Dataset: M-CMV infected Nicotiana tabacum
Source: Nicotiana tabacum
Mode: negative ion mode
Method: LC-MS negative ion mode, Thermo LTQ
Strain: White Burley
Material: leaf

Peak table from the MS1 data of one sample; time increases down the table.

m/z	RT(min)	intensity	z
801.5	6.23	2.0e3	-
537.5	6.23	2.0e3	-
804.4	6.23	2.0e3	-
754.6	6.23	2.0e3	-
431.2	6.23	1.9e3	-
201.2	6.23	1.9e3	-
758.0	6.23	1.7e3	-
810.6	6.23	1.7e3	-
195.1	6.23	1.7e3	-
209.2	6.23	1.6e3	-
221.2	6.23	1.2e3	-
202.2	6.23	8.1e2	-
508.8	6.23	6.4e2	-
392.2	6.24	5.7e3	-
968.6	6.24	2.6e3	-
911.6	6.24	2.2e3	-
954.6	6.24	2.0e3	-
585.4	6.24	1.7e3	-
725.7	6.24	1.6e3	-
880.5	6.24	1.4e3	-
919.9	6.24	1.4e3	-
729.6	6.24	1.4e3	-
699.6	6.24	3.0e3	-
969.9	6.24	2.7e3	-
407.8	6.24	2.3e3	-
495.6	6.24	1.5e3	-
494.1	6.24	8.6e2	-
751.5	6.25	4.5e3	-
898.8	6.25	3.6e3	-
669.6	6.25	1.7e3	-
154.1	6.25	1.4e3	-
212.1	6.25	9.8e2	-
96.0	6.26	8.4e2	-
964.7	6.26	7.4e2	-
243.0	6.26	3.6e3	-
106.0	6.26	2.8e3	-
206.3	6.27	1.3e3	-
958.5	6.27	8.9e2	-
965.7	6.27	8.6e2	-
400.9	6.28	3.8e3	-
242.4	6.28	3.1e3	-
286.9	6.28	1.1e3	-
270.3	6.28	9.7e2	-
261.2	6.28	7.0e2	-
780.6	6.28	7.0e2	-
224.0	6.28	6.9e2	-
356.7	6.29	4.1e3	-
251.9	6.29	6.5e2	-
454.4	6.29	6.4e2	-
826.6	6.29	6.3e2	-
334.7	6.30	3.4e3	-
370.9	6.30	1.9e3	-
312.6	6.30	1.4e3	-
350.8	6.30	1.1e3	-
432.8	6.30	1.1e3	-
244.1	6.30	1.1e3	-
400.0	6.30	1.0e3	-
696.7	6.30	9.8e2	-
384.8	6.30	8.8e2	-
230.0	6.30	7.8e2	-
501.9	6.30	6.7e2	-
456.6	6.30	6.4e2	-
440.6	6.31	3.2e3	1
272.8	6.31	1.6e3	-
367.8	6.31	1.2e3	-
378.8	6.31	1.1e3	-
207.0	6.31	1.1e3	-
348.9	6.31	8.6e2	-
278.5	6.31	8.3e2	-
409.5	6.31	8.2e2	-
406.8	6.31	7.8e2	-
670.5	6.31	6.6e2	-
250.8	6.32	5.0e3	-
417.8	6.32	1.1e3	-
484.7	6.32	1.0e3	-
398.7	6.32	9.9e2	-
350.5	6.32	9.2e2	-
409.1	6.32	7.5e2	-
500.9	6.32	7.4e2	-
322.9	6.32	6.9e2	-
400.2	6.33	1.5e3	-
524.2	6.33	1.3e3	-
471.0	6.33	7.2e2	-
354.4	6.33	7.0e2	-
546.2	6.33	6.9e2	-
478.6	6.33	6.7e2	-
430.1	6.33	6.4e2	-
128.0	6.34	3.2e3	-
220.3	6.34	8.8e2	-
388.7	6.34	8.2e2	-
210.1	6.34	8.0e2	-
401.9	6.34	7.5e2	-
428.8	6.34	6.6e2	-
153.0	6.35	2.1e3	-
130.0	6.35	2.0e3	-
264.3	6.35	1.1e3	-
402.9	6.35	1.1e3	-
416.9	6.35	8.2e2	-
492.4	6.35	8.1e2	-
560.1	6.35	7.5e2	-
316.3	6.35	7.0e2	-
127.0	6.35	3.7e3	-
96.3	6.35	3.0e3	-
205.1	6.35	1.6e3	-
228.1	6.35	1.5e3	-
249.1	6.35	1.2e3	-
265.0	6.35	1.1e3	-
247.0	6.35	9.7e2	-
295.2	6.35	9.3e2	-
208.0	6.35	8.4e2	-
298.3	6.35	7.8e2	-
251.6	6.35	7.3e2	-
484.2	6.35	6.2e2	-
313.4	6.36	7.1e2	-
291.1	6.36	7.1e2	-
342.8	6.37	9.4e2	-
486.2	6.37	7.2e2	-
313.0	6.38	9.2e2	-
434.5	6.38	7.2e2	-
422.8	6.38	6.4e2	-
146.0	6.39	5.0e3	-
364.7	6.39	8.8e2	-
288.9	6.39	6.7e2	-
465.8	6.39	6.5e2	-
258.4	6.39	8.2e2	-
252.0	6.39	7.7e2	-
217.0	6.39	7.2e2	-
192.0	6.39	6.8e2	-
266.8	6.40	1.3e3	-
366.9	6.40	7.0e2	-
450.9	6.40	6.4e2	-
407.3	6.40	6.3e2	-
160.2	6.41	1.7e3	-
176.1	6.41	7.5e2	-
246.1	6.41	7.0e2	-
315.9	6.41	6.3e2	-
194.1	6.42	6.4e2	-
280.4	6.43	9.4e2	-
371.6	6.43	7.6e2	-
356.2	6.43	6.5e2	-
250.3	6.44	1.8e3	-
236.3	6.44	9.7e2	-
339.2	6.44	6.4e2	-
266.2	6.45	8.5e2	-
88.2	6.46	4.6e3	-
315.0	6.46	8.8e2	-
258.8	6.46	8.3e2	-
204.2	6.48	7.5e2	-
164.1	6.48	5.3e3	-
314.1	6.48	6.2e2	-
81.0	6.50	3.5e3	-
86.2	6.50	2.7e3	-
170.1	6.50	1.0e3	-
225.0	6.50	9.1e2	-
372.1	6.50	8.5e2	-
244.9	6.51	9.3e2	-
236.2	6.53	1.1e3	-
266.3	6.53	9.0e2	-
338.3	6.53	6.5e2	-
314.8	6.57	7.5e2	-
222.1	6.58	1.7e3	-
236.8	6.61	1.8e3	-
348.4	6.62	6.3e2	1
192.9	6.62	1.7e3	-
111.3	6.63	4.0e3	-
317.3	6.63	6.2e2	-
178.3	6.65	1.9e3	-
160.2	6.65	1.4e3	-
317.8	6.66	9.3e2	-
269.4	6.69	8.9e2	-
192.2	6.73	1.2e3	-
96.0	6.76	1.7e3	-
178.2	6.84	1.6e3	-
222.1	6.87	1.4e3	-
96.1	6.89	1.5e3	-
236.4	6.92	6.6e2	-
278.9	7.15	6.8e2	-
226.4	7.20	6.5e2	-
178.2	7.30	1.4e3	-
282.7	7.30	6.3e2	-
